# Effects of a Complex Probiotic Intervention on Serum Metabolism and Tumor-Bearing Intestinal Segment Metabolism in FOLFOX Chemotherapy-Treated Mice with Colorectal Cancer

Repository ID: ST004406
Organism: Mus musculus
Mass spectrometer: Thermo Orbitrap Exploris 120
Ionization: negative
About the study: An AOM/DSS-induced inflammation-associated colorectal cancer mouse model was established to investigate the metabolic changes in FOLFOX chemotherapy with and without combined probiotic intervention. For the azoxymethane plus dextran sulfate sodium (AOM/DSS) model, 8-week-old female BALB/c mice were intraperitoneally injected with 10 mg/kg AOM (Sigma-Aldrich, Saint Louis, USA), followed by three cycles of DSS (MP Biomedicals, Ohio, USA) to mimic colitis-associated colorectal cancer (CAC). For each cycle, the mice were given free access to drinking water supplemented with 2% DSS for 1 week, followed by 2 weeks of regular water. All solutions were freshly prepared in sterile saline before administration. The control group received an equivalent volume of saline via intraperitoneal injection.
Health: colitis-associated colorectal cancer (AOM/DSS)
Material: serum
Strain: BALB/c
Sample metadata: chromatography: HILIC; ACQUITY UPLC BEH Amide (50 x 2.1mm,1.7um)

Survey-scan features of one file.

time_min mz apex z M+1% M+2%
0.75 355.284 2.3e5 - - -
0.75 793.535 1.4e5 - - -
0.75 223.027 1.2e5 - - -
0.76 87.004 5.2e5 - - -
0.76 834.582 3.0e5 - - -
0.76 537.288 2.5e5 - - -
0.76 87.003 2.3e5 - - -
0.76 843.549 2.2e5 - - -
0.76 447.168 1.4e5 - - -
0.76 112.051 1.1e5 - - -
0.76 103.956 1.1e5 - - -
0.76 161.081 9.7e4 - - -
0.77 211.133 6.9e5 - - -
0.77 870.578 4.2e5 - - -
0.77 127.001 3.2e5 - - -
0.77 849.595 3.1e5 1 38 -
0.77 231.076 2.2e5 - - -
0.77 327.252 2.0e5 - - -
0.77 832.564 1.9e5 - - -
0.77 861.545 1.8e5 - - -
0.77 281.138 1.8e5 - - -
0.77 823.573 1.4e5 - - -
0.77 833.514 1.0e5 - - -
0.77 858.518 9.9e4 - - -
0.78 483.271 4.1e5 - - -
0.78 926.564 1.8e5 - - -
0.78 253.056 1.5e5 - - -
0.78 591.351 1.5e5 - - -
0.78 493.263 1.2e5 - - -
0.78 856.503 9.3e4 - - -
0.79 315.216 4.9e5 1 22 -
0.79 514.272 1.5e5 - - -
0.79 383.290 1.5e5 - - -
0.79 162.982 1.3e5 - - -
0.79 137.035 1.2e5 - - -
0.79 279.082 1.1e5 - - -
0.79 252.071 1.1e5 - - -
0.79 190.050 1.0e5 - - -
0.79 867.548 9.5e4 - - -
0.79 143.991 7.9e4 - - -
0.80 287.015 1.1e6 1 14 9
0.80 266.059 1.1e6 - - -
0.80 218.045 6.6e5 - - -
0.80 445.294 3.0e5 - - -
0.80 281.070 2.6e5 - - -
0.80 954.559 1.7e5 - - -
0.80 920.598 1.2e5 - - -
0.80 93.841 1.1e5 - - -
0.80 417.320 1.0e5 - - -
0.80 858.581 9.8e4 - - -
0.81 255.046 1.7e6 1 7 -
0.81 184.985 5.0e5 - - -
0.81 871.582 2.9e5 - - -
0.81 386.080 1.4e5 - - -
0.81 443.315 1.3e5 - - -
0.81 956.574 1.2e5 - - -
0.81 500.292 1.2e5 - - -
0.81 787.537 1.2e5 - - -
0.81 365.230 9.6e4 - - -
0.83 846.579 1.4e6 - - -
0.83 868.564 4.4e5 1 77 -
0.83 896.598 4.0e5 1 62 -
0.83 239.091 3.8e5 - - -
0.83 157.050 2.3e5 - - -
0.83 892.562 2.2e5 1 58 -
0.83 432.222 1.7e5 - - -
0.83 417.139 1.7e5 - - -
0.83 250.056 1.6e5 - - -
0.83 162.939 1.6e5 - - -
0.83 165.019 1.3e5 - - -
0.83 144.967 1.3e5 - - -
0.83 313.201 1.2e5 - - -
0.84 341.268 1.5e6 - - -
0.84 146.965 1.3e6 - - -
0.84 369.227 1.2e6 1 23 -
0.84 874.611 5.2e5 1 44 -
0.84 359.188 4.4e5 - - -
0.84 187.959 2.7e5 - - -
0.84 112.015 2.6e5 - - -
0.84 899.681 2.2e5 1 53 -
0.84 195.087 2.0e5 - - -
0.84 267.060 2.0e5 - - -
0.84 235.045 1.9e5 - - -
0.84 278.051 1.8e5 - - -
0.84 577.372 1.7e5 - - -
0.84 254.014 1.5e5 - - -
0.84 970.537 1.2e5 - - -
0.84 170.996 1.1e5 - - -
0.84 360.933 1.0e5 - - -
0.84 471.346 7.6e4 - - -
0.85 169.011 1.7e6 1 7 -
0.85 339.253 1.3e6 - - -
0.85 335.221 7.0e5 - - -
0.85 200.128 6.3e5 - - -
0.85 353.232 6.3e5 1 19 -
0.85 171.986 5.6e5 - - -
0.85 331.190 3.6e5 - - -
0.85 143.071 3.5e5 - - -
0.85 375.180 3.3e5 - - -
0.85 509.238 2.5e5 - - -
0.85 135.066 2.1e5 - - -
0.85 300.986 2.0e5 - - -
0.85 595.492 1.7e5 - - -
0.85 229.019 1.3e5 - - -
0.85 322.977 1.3e5 - - -
0.85 344.959 1.3e5 - - -
0.85 234.962 9.3e4 - - -
0.85 391.245 8.9e4 - - -
0.86 212.980 1.0e6 1 7 -
0.86 174.055 7.2e5 - - -
0.86 228.159 6.3e5 - - -
0.86 244.997 5.8e5 - - -
0.86 325.237 4.7e5 - - -
0.86 272.992 3.6e5 - - -
0.86 290.142 3.5e5 - - -
0.86 227.091 3.1e5 - - -
0.86 307.004 2.0e5 - - -
0.86 184.051 9.6e4 - - -
0.86 368.214 9.2e4 - - -
0.86 998.570 7.9e4 - - -
0.87 257.175 1.6e6 1 15 -
0.87 327.253 3.9e5 - - -
0.87 435.222 1.9e5 - - -
0.87 860.533 1.5e5 - - -
0.87 619.281 1.2e5 - - -
0.87 130.022 9.6e4 - - -
0.88 87.012 1.0e6 - - -
0.88 361.113 2.2e5 - - -
0.88 417.024 2.1e5 - - -
0.88 301.091 1.9e5 - - -
0.88 389.106 1.5e5 - - -
0.88 116.934 1.1e5 - - -
0.89 173.118 9.8e5 - - -
0.89 259.190 4.5e5 - - -
0.89 433.001 2.0e5 - - -
0.89 294.929 1.9e5 - - -
0.89 287.185 1.7e5 - - -
0.89 296.926 1.6e5 - - -
0.89 641.088 1.6e5 - - -
0.89 683.098 1.5e5 - - -
0.89 411.009 1.4e5 - - -
0.89 765.505 1.3e5 - - -
0.89 395.170 1.1e5 - - -
0.89 137.024 1.1e5 - - -
0.89 124.040 8.9e4 - - -
0.89 1039.566 7.7e4 - - -
0.90 191.019 1.5e6 1 9 -
0.90 617.271 9.3e5 1 42 -
0.90 287.961 2.8e5 - - -
0.90 484.274 1.5e5 - - -
0.90 344.984 1.5e5 - - -
0.90 520.245 1.5e5 - - -
0.90 377.052 1.4e5 - - -
0.90 407.980 1.4e5 - - -
0.90 1174.611 1.3e5 - - -
0.90 411.038 1.2e5 - - -
0.90 241.038 1.2e5 - - -
0.90 374.980 1.1e5 - - -
0.90 326.186 9.5e4 - - -
0.90 253.030 9.2e4 - - -
0.91 115.040 1.7e6 - - -
0.91 518.002 1.7e6 1 15 9
0.91 982.621 1.3e6 1 53 29
0.91 391.284 9.1e5 1 27 -
0.91 323.002 7.1e5 - - -
0.91 543.022 6.1e5 1 18 -
0.91 527.048 5.1e5 - - -
0.91 978.589 4.5e5 1 58 -
0.91 139.001 4.5e5 - - -
0.91 569.331 4.5e5 1 38 -
0.91 980.603 3.5e5 1 41 -
0.91 738.022 3.4e5 - - -
0.91 1006.620 3.2e5 1 61 -
0.91 127.014 2.4e5 - - -
0.91 558.996 2.1e5 - - -
0.91 296.956 1.7e5 - - -
0.91 456.990 1.7e5 - - -
0.91 138.019 1.7e5 - - -
0.91 974.015 1.7e5 - - -
0.91 479.299 1.6e5 - - -
0.91 1002.589 1.5e5 - - -
0.91 390.088 1.5e5 - - -
0.91 1010.708 1.3e5 - - -
0.91 172.040 1.3e5 - - -
0.91 422.980 1.3e5 - - -
0.91 722.048 1.2e5 - - -
0.91 314.063 1.2e5 - - -
0.91 490.983 1.2e5 - - -
0.91 458.989 1.1e5 - - -
0.91 324.064 1.1e5 - - -
0.91 166.013 1.1e5 - - -
0.91 378.272 1.0e5 - - -
0.91 297.152 1.0e5 - - -
0.91 398.933 9.7e4 - - -
0.91 295.226 9.5e4 - - -
0.91 362.076 9.3e4 - - -
0.91 1190.583 8.5e4 - - -
0.91 475.009 7.8e4 - - -
0.91 141.013 7.5e4 - - -
0.91 256.986 7.2e4 - - -
